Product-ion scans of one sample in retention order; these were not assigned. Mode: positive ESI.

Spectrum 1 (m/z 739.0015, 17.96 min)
```
[236.1115,227]
[237.1466,51]
[369.2892,26]
[412.3823,22]
[456.3388,999]
[457.3188,304]
[458.3287,33]
[474.3720,579]
[475.3665,153]
[482.3492,575]
[483.3820,151]
[500.3369,175]
[501.2911,40]
```

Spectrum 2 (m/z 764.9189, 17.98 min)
```
[236.0436,73]
[395.3257,22]
[482.3574,999]
[483.3286,310]
[484.3615,40]
[500.3695,460]
[501.3453,96]
[671.3248,24]
```

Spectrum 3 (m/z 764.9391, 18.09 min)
```
[236.1198,89]
[482.3339,999]
[483.3326,276]
[484.3934,48]
[500.3584,373]
[501.3902,80]
```

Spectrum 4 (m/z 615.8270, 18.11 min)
```
[315.2314,96]
[333.2504,88]
[337.1850,108]
[339.2994,128]
[424.5117,80]
[431.3480,73]
[503.3285,135]
[505.3059,143]
[523.4559,303]
[524.4112,117]
[531.3447,145]
[541.3492,135]
[597.3683,999]
[598.3945,401]
```

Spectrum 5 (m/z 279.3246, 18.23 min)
```
[107.1213,119]
[109.1413,120]
[121.0955,166]
[131.0503,132]
[135.0783,127]
[149.0703,211]
[159.1083,132]
[167.0432,138]
[177.0335,264]
[180.0262,322]
[181.0733,246]
[191.0052,278]
[208.0705,999]
[209.0578,139]
```

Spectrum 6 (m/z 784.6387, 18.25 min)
```
[504.2873,610]
[522.2166,571]
[528.2958,491]
[599.4412,937]
[627.4625,755]
[717.1175,566]
[720.1801,605]
[750.2720,528]
[753.2537,740]
[758.2543,523]
[764.1456,820]
[764.8725,694]
[766.3015,999]
[767.5096,936]
```

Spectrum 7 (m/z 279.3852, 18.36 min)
```
[121.0967,246]
[135.0801,151]
[137.0636,176]
[149.0896,333]
[167.0220,170]
[173.0361,149]
[177.1045,295]
[180.0601,230]
[181.0342,198]
[182.0318,126]
[190.9963,239]
[207.1219,150]
[208.0730,999]
[209.0136,262]
```

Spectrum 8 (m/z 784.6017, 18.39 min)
```
[685.4205,999]
[700.9111,660]
[721.6469,805]
[727.1921,916]
[738.0749,735]
[743.2723,608]
[746.7268,886]
[751.4901,752]
[761.7676,920]
[764.5430,629]
[765.2892,650]
[766.2526,868]
[766.6993,954]
[773.6013,772]
```

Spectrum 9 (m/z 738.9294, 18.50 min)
```
[236.0864,147]
[237.0496,20]
[456.3345,999]
[457.2930,245]
[458.3672,23]
[474.3581,472]
[475.3600,116]
[482.3441,438]
[483.3293,125]
[484.3068,35]
[500.3843,117]
[501.3589,30]
[558.4417,42]
[720.1655,23]
```

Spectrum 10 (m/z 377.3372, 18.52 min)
```
[157.0359,118]
[159.0829,333]
[171.0797,331]
[197.0772,264]
[249.1761,276]
[250.1638,148]
[251.1365,999]
[252.0893,196]
[253.0908,178]
[268.9797,201]
[278.8960,383]
[293.1979,345]
[320.8515,263]
[361.2097,136]
```

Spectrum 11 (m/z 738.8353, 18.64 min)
```
[236.0854,255]
[456.3508,999]
[457.3213,257]
[458.3793,74]
[474.3311,478]
[475.3444,171]
[480.3655,56]
[482.2857,492]
[483.3519,243]
[500.3402,221]
[501.4191,86]
[680.3560,40]
[691.8040,44]
[699.4456,47]
```

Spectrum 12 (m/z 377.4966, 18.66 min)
```
[157.1118,421]
[159.1060,428]
[171.0719,447]
[197.0916,334]
[240.8524,171]
[249.1247,216]
[251.1510,999]
[252.1662,219]
[253.1419,325]
[269.0490,212]
[278.8828,470]
[293.1456,339]
[320.9139,221]
[332.0301,169]
```

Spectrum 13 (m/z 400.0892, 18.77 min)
```
[147.0239,999]
[300.1043,266]
[310.0310,164]
[311.0703,426]
[334.9874,196]
[352.7573,126]
[367.9573,111]
[379.0139,158]
[379.9615,133]
[383.1152,271]
[386.7137,126]
[387.7112,289]
[397.4627,122]
[398.2192,418]
```

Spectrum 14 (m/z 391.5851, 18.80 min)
```
[113.0773,128]
[149.0098,999]
[166.9911,199]
[267.1023,98]
[268.1544,309]
[278.7240,212]
[278.9886,356]
[290.9519,211]
[372.3184,98]
[375.2297,139]
[377.2894,121]
[387.0772,123]
[389.1275,136]
[390.0241,123]
```

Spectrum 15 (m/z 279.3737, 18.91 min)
```
[107.0653,211]
[121.0296,318]
[131.0719,268]
[135.0372,440]
[137.0763,267]
[145.1019,176]
[149.0044,627]
[176.8890,295]
[177.0642,177]
[180.0296,521]
[193.1178,167]
[208.0333,999]
[209.0630,290]
[261.2258,166]
```

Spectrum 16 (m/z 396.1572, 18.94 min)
```
[251.0903,320]
[252.1050,224]
[253.1115,475]
[269.1559,495]
[271.1413,577]
[293.1400,211]
[310.0305,288]
[311.2191,295]
[338.2488,164]
[363.2482,436]
[376.2588,999]
[377.2415,843]
[378.3329,351]
[379.2599,191]
```

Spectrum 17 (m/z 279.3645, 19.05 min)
```
[130.0076,69]
[135.0691,200]
[136.9875,115]
[149.0124,89]
[153.0545,92]
[157.1156,71]
[179.9959,999]
[180.9908,145]
[182.0090,73]
[191.2286,87]
[207.0366,108]
[208.0618,134]
[230.1961,89]
[261.1259,89]
```

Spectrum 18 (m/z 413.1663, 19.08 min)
```
[168.0534,276]
[172.0844,188]
[172.9362,383]
[273.0845,218]
[285.1784,224]
[287.2091,249]
[301.1073,245]
[314.1785,222]
[365.1261,305]
[393.2056,602]
[393.3395,199]
[394.2213,847]
[395.3011,999]
[396.2130,233]
```

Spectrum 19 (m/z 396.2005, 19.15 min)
```
[199.0701,205]
[251.1436,324]
[253.0891,337]
[268.1451,191]
[269.1229,192]
[271.1180,454]
[297.1627,205]
[311.1781,397]
[337.2277,321]
[363.2268,999]
[376.1972,431]
[377.2428,657]
[378.2927,181]
[379.2095,415]
```

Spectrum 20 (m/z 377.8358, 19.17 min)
```
[145.0593,311]
[147.1303,493]
[159.0599,818]
[171.0772,516]
[197.0525,290]
[199.1440,312]
[211.0943,412]
[213.0852,449]
[239.1507,290]
[251.1636,483]
[253.1522,999]
[267.1304,296]
[295.1406,739]
[309.1645,751]
```

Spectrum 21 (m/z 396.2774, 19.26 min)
```
[150.0540,455]
[159.1026,302]
[253.0433,427]
[269.1109,482]
[271.0011,395]
[280.1583,285]
[293.1013,327]
[311.2657,302]
[324.1700,416]
[337.3377,569]
[338.2216,385]
[363.1830,820]
[377.2555,789]
[379.2791,999]
```

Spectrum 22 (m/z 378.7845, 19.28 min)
```
[145.0472,185]
[157.1332,584]
[159.0395,560]
[160.1397,171]
[170.9949,341]
[185.0872,267]
[197.0600,274]
[251.1243,240]
[253.1777,999]
[255.1707,407]
[267.1510,185]
[285.2015,177]
[295.1772,377]
[309.2024,392]
```

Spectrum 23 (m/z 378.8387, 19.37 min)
```
[157.1240,573]
[159.1178,663]
[171.0841,614]
[187.1198,250]
[225.0731,379]
[239.1149,757]
[241.1065,266]
[251.1410,388]
[253.1725,999]
[267.2079,310]
[281.1645,309]
[295.2056,748]
[309.2113,932]
[366.2460,330]
```

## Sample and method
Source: Fungi
Instrument: amaZon X
Preparation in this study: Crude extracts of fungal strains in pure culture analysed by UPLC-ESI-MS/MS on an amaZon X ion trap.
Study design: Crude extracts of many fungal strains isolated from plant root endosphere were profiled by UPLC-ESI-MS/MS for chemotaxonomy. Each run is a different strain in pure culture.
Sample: method: UPLC-ESI-MS/MS, amaZon X; material: crude extract of pure fungal culture; setting: root endosphere isolate
Title: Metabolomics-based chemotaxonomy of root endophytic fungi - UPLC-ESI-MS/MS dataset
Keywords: Endophytes, Fungi
